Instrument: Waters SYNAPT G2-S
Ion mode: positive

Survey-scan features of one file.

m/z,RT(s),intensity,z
405.187,396,2.0e3,-
282.175,396,2.0e3,-
317.174,396,2.0e3,-
419.202,396,1.8e3,-
259.205,396,1.7e3,-
553.259,401,4.2e3,-
163.148,401,4.0e3,-
479.186,401,3.8e3,-
411.198,401,3.6e3,-
227.142,401,3.4e3,-
175.148,401,3.4e3,-
333.204,401,3.1e3,-
335.220,401,2.8e3,-
423.234,401,2.7e3,-
449.213,401,2.5e3,-
331.189,401,2.2e3,-
289.142,401,2.0e3,-
364.181,401,1.6e3,-
523.212,401,1.3e3,-
109.101,405,4.0e3,-
217.158,405,3.5e3,-
353.229,405,3.1e3,-
368.211,405,3.0e3,-
295.226,405,2.7e3,-
497.234,405,2.5e3,-
429.207,405,2.5e3,-
389.192,405,2.3e3,-
439.229,405,2.0e3,-
417.223,405,1.7e3,-
275.163,408,4.4e3,-
453.245,408,3.9e3,-
443.188,408,3.9e3,-
261.184,408,3.5e3,-
446.288,408,3.4e3,-
165.128,408,2.5e3,-
193.159,408,2.5e3,-
361.161,408,2.5e3,-
329.173,408,2.0e3,-
485.197,408,1.8e3,-
345.167,408,1.8e3,-
467.186,408,1.5e3,-
359.220,408,1.3e3,-
352.215,413,3.4e3,-
319.189,413,3.2e3,-
421.219,413,2.9e3,-
451.228,413,2.8e3,-
361.236,413,2.7e3,-
333.167,413,2.6e3,-
407.238,413,2.4e3,-
409.254,413,1.8e3,-
241.194,413,1.8e3,-
253.179,413,1.6e3,-
479.259,413,1.5e3,-
397.254,413,1.3e3,-
481.276,413,1.2e3,-
541.260,413,1.2e3,-
381.163,413,1.1e3,-
311.182,417,4.4e3,-
509.233,417,4.0e3,-
435.234,417,3.7e3,1
375.177,417,3.7e3,-
381.224,417,3.7e3,-
209.153,417,3.0e3,-
363.214,417,2.8e3,-
589.295,417,2.8e3,-
405.224,417,2.7e3,-
433.217,417,2.5e3,-
465.208,417,2.3e3,-
137.132,417,2.3e3,-
425.249,417,2.0e3,-
373.197,417,1.9e3,-
217.032,417,1.5e3,-
377.192,422,3.8e3,-
339.267,422,3.7e3,-
311.220,422,2.6e3,-
441.244,422,2.4e3,-
375.213,422,2.4e3,-
172.976,422,1.6e3,-
243.174,422,1.2e3,-
137.987,422,9.6e2,-
395.239,425,4.1e3,-
467.223,425,3.6e3,-
263.200,425,3.1e3,-
463.264,425,2.4e3,-
203.179,425,2.4e3,-
429.245,425,2.2e3,-
499.248,425,2.2e3,-
339.214,425,1.9e3,-
365.229,425,1.7e3,-
306.175,425,1.5e3,-
285.184,425,1.1e3,-
455.164,430,2.8e3,-
395.168,430,2.5e3,-
537.263,430,2.0e3,-
281.210,430,9.2e2,-
383.167,434,2.0e3,-
495.219,434,1.3e3,-
167.107,434,8.3e2,-
297.241,437,3.9e3,-
293.210,437,3.6e3,-
261.220,437,2.7e3,-
438.253,437,2.6e3,-
140.068,437,1.8e3,-
457.236,437,1.8e3,-
303.155,437,1.4e3,-
113.963,437,9.2e2,-
467.296,437,9.1e2,-
345.241,437,7.1e2,-
415.207,437,6.3e2,-
485.211,442,2.3e3,-
279.194,442,1.9e3,-
481.242,442,9.3e2,-
491.221,446,1.9e3,-
485.267,446,1.4e3,-
338.268,446,1.2e3,-
493.239,446,1.1e3,-
507.254,446,8.4e2,-
485.271,450,1.8e3,-
465.279,450,1.6e3,-
271.188,450,1.6e3,-
419.203,450,1.6e3,-
247.131,450,1.4e3,-
517.233,450,1.2e3,-
483.255,454,3.5e3,-
457.274,454,1.1e3,-
338.201,454,8.3e2,-
194.117,454,7.7e2,-
351.252,454,7.6e2,-
302.232,454,6.4e2,-
156.042,454,5.0e2,-
421.256,459,4.2e3,-
519.251,459,3.9e3,-
281.247,459,3.2e3,-
321.239,459,2.2e3,-
493.274,459,2.0e3,-
389.266,459,5.8e2,-
471.260,459,5.6e2,-
179.106,462,3.3e2,-
469.275,466,6.3e2,-
449.286,466,4.4e2,-
485.252,466,3.7e2,-
350.253,470,1.9e3,1
467.259,470,1.5e3,-
228.268,470,1.5e3,-
282.223,470,6.0e2,-
253.180,470,5.6e2,-
437.253,470,4.8e2,-
529.298,470,2.6e2,-
421.217,474,2.4e3,-
333.200,474,6.8e2,-
104.954,479,2.6e2,-
239.161,482,2.1e3,-
268.265,482,1.6e3,-
126.960,482,8.6e2,-
178.123,482,2.2e2,-
337.234,487,4.1e3,1
117.959,487,1.2e3,-
255.211,487,9.7e2,-
345.202,487,7.9e2,-
133.975,487,4.5e2,-
167.987,487,4.1e2,-
101.957,487,3.4e2,-
313.176,487,2.4e2,-
381.260,490,7.4e2,-
140.993,490,5.4e2,-
280.096,490,4.4e2,-
261.130,490,3.9e2,-
302.230,490,3.0e2,-
271.190,490,2.7e2,-
137.964,494,3.3e2,-
221.162,494,2.4e2,-
166.097,494,2.4e2,-
102.954,498,6.0e2,-
215.889,498,4.4e2,-
279.235,498,3.1e2,-
100.957,502,3.3e3,-
175.147,502,8.9e2,-
165.991,502,7.8e2,-
385.179,502,7.8e2,-
436.344,502,7.0e2,-
367.245,502,6.2e2,-
182.962,502,3.5e2,-
286.310,506,2.6e3,-
315.193,506,8.9e2,-
243.884,506,6.1e2,-
101.964,506,4.2e2,-
213.144,506,4.1e2,-
143.981,506,4.0e2,-
284.814,506,2.9e2,-
189.114,506,2.7e2,-
153.066,506,2.5e2,-
133.063,515,1.5e3,1
161.096,515,5.9e2,-
515.290,515,1.7e2,-
115.964,518,2.7e3,-
263.197,518,1.2e3,-
293.209,518,6.7e2,-
331.224,518,2.4e2,-
124.964,521,2.5e3,-
335.218,521,1.5e3,-
105.033,521,6.3e2,-
116.972,521,4.4e2,-
287.202,521,3.3e2,-
289.124,521,2.9e2,-
217.884,521,2.2e2,-
269.209,526,3.3e3,-
322.272,526,1.9e3,-
399.248,526,1.6e3,-
313.235,526,1.6e3,1
100.510,526,7.5e2,-
143.959,526,5.9e2,-
383.308,526,4.9e2,-
311.125,526,2.6e2,-
317.207,530,1.9e3,-
379.245,530,7.2e2,-
441.223,530,2.0e2,-
149.024,534,2.0e3,-
478.277,534,1.1e3,-
527.289,534,3.9e2,-
279.192,534,3.9e2,-
639.378,538,2.7e3,-
647.366,538,1.7e3,-
277.214,538,1.2e3,-
145.955,538,3.4e2,-
201.072,538,3.2e2,-
815.509,543,3.0e3,-
507.299,543,1.7e3,-
174.090,543,4.6e2,-
109.101,543,2.4e2,-
226.159,546,2.7e3,-
283.224,546,2.1e3,-
345.237,546,9.8e2,-
265.252,546,8.5e2,-
343.224,546,4.3e2,-
299.197,546,2.3e2,-
327.249,550,2.4e3,-
376.253,550,2.4e3,-
391.223,550,2.2e3,-
291.229,550,1.2e3,-
321.238,550,6.9e2,-
385.174,550,3.0e2,-
363.249,554,3.7e3,-
327.229,554,3.1e3,-
550.430,554,1.9e3,1
349.234,554,5.7e2,-
366.238,554,5.6e2,-
132.056,554,3.1e2,-
350.265,558,2.4e3,-
399.216,558,6.8e2,-
315.226,558,6.7e2,-
293.175,558,3.7e2,-
305.244,563,1.6e3,-
395.241,563,1.0e3,-
621.271,563,4.4e2,-
343.220,563,3.9e2,-
577.243,563,3.6e2,-
255.120,563,3.3e2,-
156.078,563,3.2e2,-
311.125,566,3.8e3,-
327.100,566,2.0e3,-
365.104,566,1.4e3,-
579.347,566,1.3e3,-
236.169,566,8.7e2,-
343.073,566,6.4e2,-
343.130,566,6.3e2,-
151.097,566,5.7e2,-
162.113,566,5.7e2,-
133.086,566,5.3e2,-
595.323,566,5.1e2,-
684.196,566,4.6e2,-
180.903,566,4.2e2,-
236.998,566,4.0e2,-
707.128,566,3.8e2,-
685.199,566,3.5e2,-
167.057,566,3.2e2,-
447.272,571,2.3e3,-
171.149,571,2.1e3,-
137.071,571,8.3e2,-
221.003,571,6.3e2,-
136.048,571,6.0e2,-
333.149,571,5.8e2,-
429.313,571,5.6e2,-
591.384,571,4.9e2,-
441.299,571,4.3e2,-
284.813,571,4.3e2,-
359.105,571,3.9e2,-
258.821,571,3.7e2,-
136.075,571,3.0e2,-
179.118,571,3.0e2,-
231.119,571,3.0e2,-
352.799,571,2.8e2,-
286.311,571,2.8e2,-
178.134,571,2.7e2,-
338.342,571,2.5e2,-
132.987,571,2.5e2,-
167.056,571,2.3e2,-
184.889,574,1.8e3,-
373.230,574,1.2e3,-
144.102,574,1.2e3,-
319.260,574,8.9e2,-
445.166,574,7.1e2,-
664.515,574,6.3e2,-
705.128,574,5.4e2,-
229.155,574,5.2e2,-
239.089,574,5.1e2,-
227.125,574,3.7e2,-
393.294,574,3.1e2,-
430.387,574,2.7e2,-
182.190,574,2.6e2,-
152.108,574,2.3e2,-
371.255,578,2.9e3,-
114.066,578,2.0e3,-
427.302,578,1.8e3,-
471.329,578,1.5e3,-
187.126,578,1.5e3,-
200.863,578,1.4e3,-
383.275,578,1.4e3,-
216.836,578,1.1e3,-
152.022,578,7.4e2,-
232.811,578,5.2e2,-
164.930,578,5.2e2,-
285.204,578,4.2e2,-
647.432,578,4.2e2,-
174.082,578,3.8e2,-
242.846,578,3.5e2,-
381.259,578,2.7e2,-
377.177,578,2.5e2,-
307.188,578,2.4e2,-
520.817,578,2.0e2,-
337.234,583,3.2e3,-
256.263,583,2.2e3,-
282.278,583,1.7e3,-
207.110,583,8.8e2,-
224.029,583,8.7e2,-
459.307,583,8.5e2,-
315.177,583,8.1e2,-
547.358,583,7.8e2,-
353.207,583,7.2e2,-
268.850,583,6.0e2,-
449.200,583,5.5e2,-
220.115,583,4.3e2,-
339.251,583,4.1e2,-
166.084,583,4.1e2,-
533.217,583,3.9e2,-
203.130,583,3.7e2,-
134.070,583,3.6e2,-
493.223,583,3.4e2,-
114.091,583,3.3e2,-
229.106,583,3.2e2,-
151.086,583,2.7e2,-
146.081,583,2.3e2,-
360.242,586,1.2e3,-
199.180,586,1.2e3,1
257.136,586,1.1e3,-
258.958,586,6.7e2,-
243.123,586,6.6e2,-
180.985,586,5.4e2,-
368.778,586,5.0e2,-
241.177,586,4.1e2,-
316.762,586,3.8e2,-
489.195,586,3.1e2,-
252.951,586,3.1e2,-
282.221,591,2.8e3,-
215.125,591,2.5e3,1
361.146,591,1.6e3,-
301.075,591,1.5e3,1
174.127,591,1.3e3,-
261.130,591,9.2e2,-
242.985,591,8.3e2,-
220.112,591,6.9e2,-
301.162,591,5.5e2,-
252.876,591,5.2e2,-
457.291,591,5.0e2,-
399.248,591,4.8e2,-
236.164,591,4.2e2,-
164.128,591,3.7e2,-
358.746,591,3.4e2,-
336.834,591,3.2e2,-
274.794,591,2.3e2,-
250.177,594,1.5e3,-
245.099,594,9.1e2,-
331.206,594,5.4e2,-
318.123,594,4.7e2,-
368.774,594,4.6e2,-
530.850,594,3.4e2,-
320.866,594,3.2e2,-
206.876,594,2.4e2,-
201.073,599,1.0e3,-
429.297,599,9.5e2,-
157.084,599,5.3e2,-
247.165,599,4.5e2,-
175.131,599,4.3e2,-
195.124,599,3.9e2,-
274.933,599,3.9e2,-
155.154,599,3.6e2,-
274.096,599,3.5e2,-
190.132,599,3.5e2,-
120.081,599,3.5e2,-
171.099,603,1.3e3,-
213.146,603,8.7e2,-
